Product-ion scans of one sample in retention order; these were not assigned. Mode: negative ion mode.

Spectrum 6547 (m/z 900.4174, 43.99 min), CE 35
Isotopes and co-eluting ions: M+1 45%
strong (>30%): 771.427
medium (5-30%): 292.201 363.278 856.519 882.578
weak (<5%): 753.443 881.701

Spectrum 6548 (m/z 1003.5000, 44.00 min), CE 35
strong (>30%): 887.510 888.567 985.449
medium (5-30%): 609.402 772.417 773.549 774.479 869.535 870.565 874.519 885.489 886.532 984.410
weak (<5%): 986.323

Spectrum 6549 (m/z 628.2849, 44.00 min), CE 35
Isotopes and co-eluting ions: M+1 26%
strong (>30%): 548.407
medium (5-30%): 524.331 566.335 610.174
weak (<5%): 355.347 417.369 454.463 496.362 522.393 568.345 592.243

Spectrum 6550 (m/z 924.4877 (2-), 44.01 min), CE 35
strong (>30%): 795.538 796.519
medium (5-30%): 508.436 552.239 553.462 728.419 729.622 868.598 881.716 905.225 906.395 907.507
weak (<5%): 456.501 838.008

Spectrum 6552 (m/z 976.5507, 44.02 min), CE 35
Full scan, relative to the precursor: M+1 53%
strong (>30%): 534.397 551.432 776.502 777.470 946.621 959.546
medium (5-30%): 324.223 411.314 441.343 517.344 535.477 947.670 958.559 960.505

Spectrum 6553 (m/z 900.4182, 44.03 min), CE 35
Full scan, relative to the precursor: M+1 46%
strong (>30%): 771.556
medium (5-30%): 292.221 363.244 770.933 881.899 882.587
weak (<5%): 656.278 838.482 856.486

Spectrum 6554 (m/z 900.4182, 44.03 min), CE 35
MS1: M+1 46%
strong (>30%): 771.443 772.449
medium (5-30%): 292.200 363.265 882.395 883.495
weak (<5%): 364.410 493.222 550.404 839.356 856.512 857.595

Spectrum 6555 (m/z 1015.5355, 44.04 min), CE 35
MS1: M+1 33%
strong (>30%): 971.519 997.426
medium (5-30%): 552.360 927.449 953.574 954.424 979.975 980.660
weak (<5%): 570.301 585.021 692.624 778.291 909.229 985.655

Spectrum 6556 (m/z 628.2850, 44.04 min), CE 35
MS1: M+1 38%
strong (>30%): 548.336
medium (5-30%): 524.354 566.339 610.206
weak (<5%): 355.334 417.284 454.473 522.368 568.240 618.552

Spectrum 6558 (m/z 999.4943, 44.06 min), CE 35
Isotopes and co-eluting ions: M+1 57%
strong (>30%): 884.481 981.417
medium (5-30%): 477.416 607.467 770.474 866.588
weak (<5%): 423.372 560.237 592.468 640.360 657.489

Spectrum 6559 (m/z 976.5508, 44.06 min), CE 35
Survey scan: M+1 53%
strong (>30%): 534.371 551.444 776.508 777.504 946.591 959.539
medium (5-30%): 324.315 411.337 517.385 535.475 552.524 947.654 958.583 960.638

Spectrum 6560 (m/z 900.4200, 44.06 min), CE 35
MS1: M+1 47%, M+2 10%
strong (>30%): 771.411
medium (5-30%): 363.331 856.403 882.409
weak (<5%): 292.172 493.080 838.508 881.622

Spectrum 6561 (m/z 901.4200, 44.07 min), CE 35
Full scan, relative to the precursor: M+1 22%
strong (>30%): 771.434 772.460
medium (5-30%): 292.170 363.299 882.379 883.416
weak (<5%): 493.071 716.411 838.454 856.477 857.459

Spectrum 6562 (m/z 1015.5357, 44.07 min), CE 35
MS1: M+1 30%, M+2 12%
strong (>30%): 953.539 971.496 997.504
medium (5-30%): 552.227 909.521 927.559 979.500 998.478
weak (<5%): 570.320 840.437 866.272 884.543 980.665

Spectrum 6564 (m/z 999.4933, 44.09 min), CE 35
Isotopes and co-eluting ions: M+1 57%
strong (>30%): 884.458
medium (5-30%): 477.378 607.498 770.493 866.548 981.515
weak (<5%): 560.183 577.318 592.414 657.568

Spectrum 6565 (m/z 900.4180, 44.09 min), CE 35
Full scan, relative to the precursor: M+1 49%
strong (>30%): 771.426 772.485
medium (5-30%): 292.187 363.234 856.544 882.405 883.500
weak (<5%): 493.179 838.364 857.593

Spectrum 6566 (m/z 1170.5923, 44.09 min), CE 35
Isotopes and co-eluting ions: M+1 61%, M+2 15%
strong (>30%): 974.561 1062.683 1106.572 1152.574
medium (5-30%): 794.459 910.483 961.620 1005.627 1088.565 1107.902 1111.872 1120.920 1151.517 1155.572

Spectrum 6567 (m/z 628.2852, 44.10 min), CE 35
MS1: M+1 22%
strong (>30%): 548.377
medium (5-30%): 524.358 566.313 610.242
weak (<5%): 355.351 417.343 454.457 496.361 522.458 568.323 592.355 618.720

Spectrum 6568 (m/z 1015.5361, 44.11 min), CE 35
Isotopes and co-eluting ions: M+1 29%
strong (>30%): 953.512 971.523 997.459
medium (5-30%): 927.552 979.501 998.533
weak (<5%): 552.373 570.289 822.588 840.537 866.540 884.560 909.506 980.501

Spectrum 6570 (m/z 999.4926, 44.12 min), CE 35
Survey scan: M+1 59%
strong (>30%): 884.542 981.500
medium (5-30%): 477.408 607.363 770.552 866.441
weak (<5%): 423.424 560.387 577.351 592.424 640.519 657.515

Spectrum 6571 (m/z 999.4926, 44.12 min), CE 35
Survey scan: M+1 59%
strong (>30%): 884.541 885.469 981.411
medium (5-30%): 477.365 592.438 607.362 657.385 770.463 771.536 866.515 867.635 982.502
weak (<5%): 560.410 608.517

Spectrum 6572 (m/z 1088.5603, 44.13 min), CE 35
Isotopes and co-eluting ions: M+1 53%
strong (>30%): 897.520 1070.536
medium (5-30%): 686.536 817.483 1071.629
weak (<5%): 915.556 1028.523 1046.586 1053.516

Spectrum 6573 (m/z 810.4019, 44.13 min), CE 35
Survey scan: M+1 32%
strong (>30%): 679.348 793.451
medium (5-30%): 339.239 355.247 436.186 582.495 791.880 792.633
weak (<5%): 321.349 340.325 453.221 583.479 635.384 748.506

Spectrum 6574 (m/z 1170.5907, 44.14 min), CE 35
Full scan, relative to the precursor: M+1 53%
strong (>30%): 974.593 1062.664 1106.522 1152.015 1152.616
medium (5-30%): 489.317 508.467 794.617 910.419 1005.553 1088.544 1107.771 1120.802 1155.596

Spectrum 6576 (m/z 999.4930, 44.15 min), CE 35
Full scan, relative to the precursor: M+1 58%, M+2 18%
strong (>30%): 884.481 885.490 981.442
medium (5-30%): 477.404 592.424 607.482 657.551 770.424 771.505 866.554 867.575 982.525
weak (<5%): 560.247 608.447

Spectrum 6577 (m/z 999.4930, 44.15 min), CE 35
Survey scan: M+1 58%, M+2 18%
strong (>30%): 885.421 982.466
medium (5-30%): 608.450 771.498 867.588 886.492 983.537
weak (<5%): 477.366 478.341 593.443 658.445 770.564 772.424 868.499

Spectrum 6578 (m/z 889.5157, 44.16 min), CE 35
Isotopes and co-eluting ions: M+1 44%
strong (>30%): 534.384 551.399 679.454 871.633
medium (5-30%): 324.151 354.243 437.383 517.436 662.448 776.517 870.982 872.617
weak (<5%): 535.374 661.494

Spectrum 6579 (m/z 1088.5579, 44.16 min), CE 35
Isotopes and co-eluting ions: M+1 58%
strong (>30%): 897.472 1070.534
medium (5-30%): 686.474 817.588 915.628 1071.589
weak (<5%): 1028.626 1046.502 1053.724

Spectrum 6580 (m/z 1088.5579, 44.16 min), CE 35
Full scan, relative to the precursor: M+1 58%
strong (>30%): 897.454 1070.518 1071.531
medium (5-30%): 686.429 817.506 818.558 898.589 915.459 1053.483
weak (<5%): 916.563 1029.764 1046.578 1054.623 1072.646

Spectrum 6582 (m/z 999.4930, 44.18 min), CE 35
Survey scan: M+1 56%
strong (>30%): 884.508 885.489 981.462
medium (5-30%): 477.395 607.393 770.483 866.529 867.639 982.465
weak (<5%): 560.333 592.413 640.547 657.448 771.568

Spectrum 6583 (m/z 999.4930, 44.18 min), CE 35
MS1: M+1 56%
strong (>30%): 885.537 886.499 982.446
medium (5-30%): 477.364 478.386 608.420 658.489 771.437 867.541 868.604 884.645 983.547
weak (<5%): 772.514 866.820

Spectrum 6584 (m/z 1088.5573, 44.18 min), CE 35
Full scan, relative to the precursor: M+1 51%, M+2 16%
strong (>30%): 897.478 1070.489
medium (5-30%): 686.552 817.466 1053.493
weak (<5%): 915.565 1028.535 1046.616 1071.668

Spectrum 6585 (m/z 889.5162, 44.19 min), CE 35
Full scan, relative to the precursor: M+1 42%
strong (>30%): 534.403 551.386 679.452 871.521
medium (5-30%): 324.335 354.237 517.306 662.441 776.600 872.591
weak (<5%): 437.460 535.392 661.435 870.438

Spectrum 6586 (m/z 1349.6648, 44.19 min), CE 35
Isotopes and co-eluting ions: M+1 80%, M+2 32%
strong (>30%): 586.382 958.616 974.546 1121.615 1331.609
medium (5-30%): 488.352 583.422 713.542 730.525 749.382 877.376 975.537 976.503 1190.589

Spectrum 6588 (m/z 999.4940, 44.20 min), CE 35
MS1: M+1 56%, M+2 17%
strong (>30%): 885.539 886.522 982.423
medium (5-30%): 477.442 608.393 771.471 772.449 867.553 868.495 884.630 983.463
weak (<5%): 478.416 607.426 658.460

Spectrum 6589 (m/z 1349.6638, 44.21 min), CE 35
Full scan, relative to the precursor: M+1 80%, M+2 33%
strong (>30%): 586.386 958.539 974.507 1121.539 1331.654
medium (5-30%): 488.362 583.435 713.496 730.355 749.433 877.581 975.540 976.656 1190.636

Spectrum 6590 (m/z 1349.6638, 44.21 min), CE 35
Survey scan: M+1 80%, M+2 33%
strong (>30%): 586.361 958.467 959.549 974.541 975.481 1121.587 1122.660 1331.664 1332.611
medium (5-30%): 583.395 877.433 976.581 1190.559 1191.618

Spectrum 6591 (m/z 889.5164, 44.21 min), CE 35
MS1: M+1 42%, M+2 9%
strong (>30%): 534.371 551.470 679.436 871.559
medium (5-30%): 324.382 354.324 437.435 517.399 662.534 776.569 870.914 872.532
weak (<5%): 535.460 661.415

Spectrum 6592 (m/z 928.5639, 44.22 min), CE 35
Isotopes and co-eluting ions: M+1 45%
strong (>30%): 573.417
medium (5-30%): 459.419 468.419 555.429 678.532 782.395 910.529
weak (<5%): 305.281 323.247 363.375 415.485 424.288 669.294 686.483

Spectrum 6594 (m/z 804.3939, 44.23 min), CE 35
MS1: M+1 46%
strong (>30%): 675.509
medium (5-30%): 487.414 542.377 560.455 760.531 786.389
weak (<5%): 243.058 245.164 657.442 742.436

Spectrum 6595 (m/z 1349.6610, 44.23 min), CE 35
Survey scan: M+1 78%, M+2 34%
strong (>30%): 586.424 958.514 974.532 1121.606 1331.559
medium (5-30%): 488.269 583.477 713.327 730.421 877.494 975.480 976.597 1190.560 1305.734

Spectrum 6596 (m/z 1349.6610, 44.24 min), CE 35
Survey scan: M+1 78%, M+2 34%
strong (>30%): 583.402 586.375 958.495 959.443 974.551 975.555 1121.617 1122.571 1331.622 1332.678
medium (5-30%): 488.294 877.464 976.569 1190.548

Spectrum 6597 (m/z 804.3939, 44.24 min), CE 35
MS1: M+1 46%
strong (>30%): 675.402 676.495 786.392
medium (5-30%): 487.280 542.295 560.305 561.310 760.484 787.329
weak (<5%): 245.069 488.409 657.520 742.475 761.419

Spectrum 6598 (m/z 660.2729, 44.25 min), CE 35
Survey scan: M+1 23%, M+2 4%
strong (>30%): 642.271
medium (5-30%): 580.332
weak (<5%): 468.346 562.361 624.422

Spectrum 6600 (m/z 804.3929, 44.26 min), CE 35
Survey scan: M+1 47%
strong (>30%): 675.388 786.447
medium (5-30%): 487.337 542.353 560.351 760.578
weak (<5%): 245.156 657.496 742.476

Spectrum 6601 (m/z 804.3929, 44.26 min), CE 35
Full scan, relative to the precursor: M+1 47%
strong (>30%): 675.424 676.392
medium (5-30%): 487.312 542.327 560.343 561.329 742.497 760.421 786.425 787.440
weak (<5%): 243.121 245.237 543.458 761.519

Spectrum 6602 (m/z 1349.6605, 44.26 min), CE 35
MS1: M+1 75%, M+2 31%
strong (>30%): 586.296 958.479 959.514 974.526 975.552 1121.562 1122.549 1331.628 1332.588
medium (5-30%): 488.356 583.358 877.358 976.591 1190.587

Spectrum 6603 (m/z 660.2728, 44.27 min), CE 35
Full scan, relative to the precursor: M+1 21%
strong (>30%): 580.334 642.266
medium (5-30%): 562.405
weak (<5%): 468.329 624.383

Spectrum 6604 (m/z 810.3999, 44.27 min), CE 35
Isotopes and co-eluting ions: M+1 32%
strong (>30%): 679.334 793.518
medium (5-30%): 339.229 355.224 436.307 582.377 792.626
weak (<5%): 321.350 373.252 453.323 470.402 635.483 769.594 791.642

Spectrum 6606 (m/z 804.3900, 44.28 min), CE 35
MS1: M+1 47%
strong (>30%): 675.410
medium (5-30%): 487.288 542.438 560.421 760.528 786.371
weak (<5%): 245.218 657.530 742.491

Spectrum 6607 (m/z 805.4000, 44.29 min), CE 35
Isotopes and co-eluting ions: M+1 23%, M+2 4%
strong (>30%): 675.450 676.416
medium (5-30%): 487.323 542.408 560.364 742.406 760.440 786.377 787.372
weak (<5%): 245.149 334.218 561.347 657.480 761.479

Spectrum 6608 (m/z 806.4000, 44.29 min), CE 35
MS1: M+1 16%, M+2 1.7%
strong (>30%): 676.445 677.535
medium (5-30%): 488.334 543.499 561.418 675.434 761.531 787.373 788.342
weak (<5%): 245.191 487.317 560.443 562.413 743.451

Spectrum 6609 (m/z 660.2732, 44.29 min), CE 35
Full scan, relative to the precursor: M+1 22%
strong (>30%): 580.424 642.252
weak (<5%): 468.354 562.285 624.407

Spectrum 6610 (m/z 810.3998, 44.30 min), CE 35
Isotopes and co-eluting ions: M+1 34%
strong (>30%): 339.284 582.456 679.354 793.376
medium (5-30%): 355.260 436.273 792.430
weak (<5%): 321.221 453.289 600.477 635.432 748.544 769.375 791.440

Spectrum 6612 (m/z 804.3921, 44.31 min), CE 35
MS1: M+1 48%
strong (>30%): 676.433 677.418 787.446
medium (5-30%): 487.328 488.300 543.443 560.353 561.404 675.561 743.471 761.547 788.557
weak (<5%): 658.339 762.440

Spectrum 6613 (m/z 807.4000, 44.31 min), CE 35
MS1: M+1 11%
strong (>30%): 676.484 677.429 678.515 788.438
medium (5-30%): 489.437 544.531 561.366 562.375 563.390 675.464 744.388 762.550 763.453 789.536

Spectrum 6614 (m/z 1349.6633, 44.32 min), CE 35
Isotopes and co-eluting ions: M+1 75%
strong (>30%): 586.481 959.502 974.547 975.541 976.532 1121.870 1122.597 1332.595 1333.569
medium (5-30%): 583.408 587.526 958.639 960.602 1123.580

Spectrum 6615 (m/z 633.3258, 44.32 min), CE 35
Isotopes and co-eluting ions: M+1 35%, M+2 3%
strong (>30%): 615.351
medium (5-30%): 340.345
weak (<5%): 274.197 292.261 323.255 354.309 502.294 571.521 597.402 616.407

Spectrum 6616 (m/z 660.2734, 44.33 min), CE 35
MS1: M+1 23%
strong (>30%): 642.268 643.277
medium (5-30%): 580.317 581.419
weak (<5%): 468.363 562.332 624.359

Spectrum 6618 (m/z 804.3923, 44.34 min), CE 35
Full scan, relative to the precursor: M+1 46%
strong (>30%): 676.458 787.415
medium (5-30%): 560.346 561.335 675.668 677.487 743.382 761.389 788.369
weak (<5%): 487.309 488.393 542.519 543.417 762.343

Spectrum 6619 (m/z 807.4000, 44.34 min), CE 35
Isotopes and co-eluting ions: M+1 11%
strong (>30%): 677.433 788.435
medium (5-30%): 544.483 560.355 561.316 562.425 675.387 676.408 678.495 762.508 789.414
weak (<5%): 489.445 563.345 745.262

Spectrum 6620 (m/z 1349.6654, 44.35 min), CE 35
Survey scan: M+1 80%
strong (>30%): 586.327 959.538 974.561 975.514 1122.575 1332.589
medium (5-30%): 587.392 958.668 960.524 976.580 1121.585 1123.622 1191.681 1333.690

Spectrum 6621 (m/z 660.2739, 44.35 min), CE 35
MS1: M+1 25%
strong (>30%): 642.312 643.273
medium (5-30%): 580.335 581.424
weak (<5%): 468.280 469.410 563.311 625.303

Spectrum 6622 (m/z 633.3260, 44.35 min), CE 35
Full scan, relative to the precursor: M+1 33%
strong (>30%): 615.351
medium (5-30%): 340.327
weak (<5%): 274.229 292.249 323.284 354.362 502.236 597.380 616.395

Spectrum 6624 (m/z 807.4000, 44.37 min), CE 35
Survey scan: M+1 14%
strong (>30%): 677.459 678.509 788.416
medium (5-30%): 561.482 562.359 675.579 676.432 744.280 762.503 789.471
weak (<5%): 488.373 489.433 560.445 745.433

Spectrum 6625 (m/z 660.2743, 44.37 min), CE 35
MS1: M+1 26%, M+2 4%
strong (>30%): 642.314 643.279
medium (5-30%): 563.375 580.325 581.329
weak (<5%): 468.341 469.409 562.248

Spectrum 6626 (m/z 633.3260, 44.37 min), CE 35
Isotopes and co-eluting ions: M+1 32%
strong (>30%): 615.379
medium (5-30%): 340.257
weak (<5%): 274.115 292.261 323.189 354.299 502.247 597.355 616.361

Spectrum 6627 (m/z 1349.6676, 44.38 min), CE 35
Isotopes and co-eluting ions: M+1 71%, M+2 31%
strong (>30%): 959.535 974.646 975.578 1122.580 1332.613 1333.669
medium (5-30%): 586.370 587.370 958.418 960.615 976.575 1121.740 1123.657 1191.495

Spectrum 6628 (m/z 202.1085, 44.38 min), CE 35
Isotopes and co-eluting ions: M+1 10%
strong (>30%): 129.991 158.023
medium (5-30%): 113.893 140.092
weak (<5%): 156.108 184.097

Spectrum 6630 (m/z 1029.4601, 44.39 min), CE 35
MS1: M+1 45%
strong (>30%): 900.432 1011.467
medium (5-30%): 882.503 993.539
weak (<5%): 474.222 741.421 785.318 787.344 967.656

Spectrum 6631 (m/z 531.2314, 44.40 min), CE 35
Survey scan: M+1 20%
strong (>30%): 451.176 513.328
weak (<5%): 340.408

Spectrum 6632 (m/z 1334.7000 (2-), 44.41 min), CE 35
strong (>30%): 1236.517 1316.713
medium (5-30%): 583.266 974.489 996.747 1074.524 1125.675 1218.609 1237.330 1238.975 1243.811 1254.607 1290.827 1312.998

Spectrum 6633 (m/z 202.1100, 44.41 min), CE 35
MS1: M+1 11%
strong (>30%): 129.977 158.000
medium (5-30%): 113.987 140.067
weak (<5%): 184.079

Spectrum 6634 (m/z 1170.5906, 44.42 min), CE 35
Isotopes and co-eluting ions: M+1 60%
strong (>30%): 974.476 1062.638 1106.581 1152.448
medium (5-30%): 489.307 508.532 794.652 795.616 910.456 961.648 1005.667 1088.514 1121.010 1155.401

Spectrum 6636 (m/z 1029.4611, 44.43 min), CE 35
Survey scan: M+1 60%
strong (>30%): 900.460 1011.435
medium (5-30%): 785.470 882.498
weak (<5%): 474.418 622.391 741.525 967.496 993.516

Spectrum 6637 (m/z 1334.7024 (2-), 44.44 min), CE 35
strong (>30%): 1236.581 1254.801 1290.662 1316.291 1316.908
medium (5-30%): 833.565 1138.656 1154.062 1202.832 1218.625 1226.073 1871.547 1980.027 1994.219

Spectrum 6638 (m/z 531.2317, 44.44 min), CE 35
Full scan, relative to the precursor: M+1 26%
strong (>30%): 451.242 513.288
medium (5-30%): 340.337

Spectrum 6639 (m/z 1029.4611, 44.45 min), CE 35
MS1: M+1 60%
strong (>30%): 901.533 1011.451 1012.470
medium (5-30%): 785.303 882.513 883.554 900.419
weak (<5%): 474.338 475.390 622.503 741.479 742.514 786.401 994.489

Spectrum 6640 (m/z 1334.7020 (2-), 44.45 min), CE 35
strong (>30%): 1290.254 1316.564
medium (5-30%): 767.431 937.012 1221.962 1237.134 1263.841 1287.547 1292.627 1317.570 1880.097 1891.132 1970.492 1995.591

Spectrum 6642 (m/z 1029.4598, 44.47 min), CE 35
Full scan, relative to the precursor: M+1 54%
strong (>30%): 882.513 900.468 1011.420
medium (5-30%): 785.450
weak (<5%): 474.393 622.429 723.460 741.466 993.527

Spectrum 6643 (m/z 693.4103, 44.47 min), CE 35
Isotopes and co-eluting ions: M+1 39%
strong (>30%): 676.459
medium (5-30%): 242.125 285.261 467.489 651.576
weak (<5%): 225.169 311.209 398.386 484.368 486.396 607.518 649.546

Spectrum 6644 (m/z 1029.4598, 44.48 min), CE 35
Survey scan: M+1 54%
strong (>30%): 900.473 901.560 1011.465 1012.491
medium (5-30%): 785.398 882.484 883.463
weak (<5%): 474.379 622.381 741.566 786.450 993.494 994.547

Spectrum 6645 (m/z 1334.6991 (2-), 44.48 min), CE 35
strong (>30%): 1254.323 1316.562 1952.668 1982.279
medium (5-30%): 856.591 1138.587 1187.468 1218.516 1239.560 1247.141 1290.813 1317.646 1942.847
weak (<5%): 1608.887

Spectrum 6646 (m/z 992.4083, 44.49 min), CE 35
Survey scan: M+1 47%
strong (>30%): 878.702 962.753 974.547 975.724
medium (5-30%): 510.493 540.522 564.436 660.663 679.529 817.371 848.753 945.710 947.531 973.433

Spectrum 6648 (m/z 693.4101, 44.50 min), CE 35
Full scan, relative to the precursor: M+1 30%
strong (>30%): 676.454
medium (5-30%): 242.159 285.214 651.570
weak (<5%): 225.135 243.036 268.161 311.221 467.323 649.412 677.628

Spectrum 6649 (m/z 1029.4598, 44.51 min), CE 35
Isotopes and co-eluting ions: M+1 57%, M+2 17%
strong (>30%): 900.468 901.494 1011.510 1012.478
medium (5-30%): 785.375 882.484 883.494
weak (<5%): 474.341 622.378 741.551 786.467 993.416 994.542

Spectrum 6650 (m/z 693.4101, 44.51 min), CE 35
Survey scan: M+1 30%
strong (>30%): 676.431 677.463
medium (5-30%): 242.137 285.137 651.432 652.529
weak (<5%): 225.223 243.141 311.230 398.349 467.327 484.374 486.449 649.451

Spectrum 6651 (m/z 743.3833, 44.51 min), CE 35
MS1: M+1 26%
strong (>30%): 725.500
medium (5-30%): 483.412
weak (<5%): 354.217

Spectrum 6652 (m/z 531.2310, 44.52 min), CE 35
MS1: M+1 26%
strong (>30%): 513.226
medium (5-30%): 451.249
weak (<5%): 323.215 340.249 495.358

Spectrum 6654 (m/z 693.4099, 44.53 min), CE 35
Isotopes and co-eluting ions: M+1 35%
strong (>30%): 676.442
medium (5-30%): 242.189 285.158 651.572
weak (<5%): 225.149 243.139 268.237 311.202 398.346 467.346 486.513 607.389 649.622

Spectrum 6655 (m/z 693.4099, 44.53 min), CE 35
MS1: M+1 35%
strong (>30%): 676.498 677.456
medium (5-30%): 242.196 285.191 651.528 652.525
weak (<5%): 225.220 243.140 268.121 311.289 398.375 467.322 649.538 650.729

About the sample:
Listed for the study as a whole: food metagenome, blank sample
MS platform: LTQ-FT (Thermo Fisher Scientific)
This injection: organism: food metagenome; food: Cheeses (processed)
Dataset: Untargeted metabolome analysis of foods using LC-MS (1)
